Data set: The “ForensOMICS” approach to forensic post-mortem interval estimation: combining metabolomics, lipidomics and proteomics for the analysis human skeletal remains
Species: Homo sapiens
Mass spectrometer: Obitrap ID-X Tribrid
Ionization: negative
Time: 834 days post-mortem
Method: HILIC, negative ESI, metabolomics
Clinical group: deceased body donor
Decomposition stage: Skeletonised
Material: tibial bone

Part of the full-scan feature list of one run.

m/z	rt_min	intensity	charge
621.297	1.64	1.1e5	-
578.256	1.64	1.1e5	1
584.265	1.64	1.1e5	-
756.318	1.64	1.1e5	-
484.164	1.64	1.0e5	-
653.325	1.64	1.0e5	-
663.309	1.64	1.0e5	-
669.320	1.64	1.0e5	-
677.326	1.64	9.9e4	-
596.267	1.64	9.9e4	-
736.362	1.64	9.8e4	-
566.256	1.64	9.5e4	-
609.300	1.64	9.3e4	-
585.264	1.64	8.9e4	-
679.305	1.64	8.9e4	-
575.244	1.64	8.6e4	-
469.204	1.64	8.5e4	-
899.422	1.64	8.4e4	1
681.319	1.64	8.3e4	-
541.223	1.64	7.9e4	-
724.361	1.64	7.8e4	-
612.334	1.64	7.7e4	-
522.267	1.64	7.5e4	-
557.329	1.64	7.4e4	-
695.297	1.64	6.9e4	-
720.368	1.64	6.8e4	-
583.344	1.64	6.6e4	-
772.367	1.64	5.7e4	-
470.296	1.64	5.2e4	-
824.487	1.64	5.0e4	-
509.234	1.65	1.7e5	-
479.224	1.65	1.7e5	-
509.271	1.65	1.7e5	-
465.208	1.65	1.6e5	-
513.229	1.65	1.6e5	-
548.018	1.65	1.6e5	-
553.222	1.65	1.6e5	-
515.245	1.65	1.6e5	-
568.272	1.65	1.6e5	-
524.247	1.65	1.5e5	-
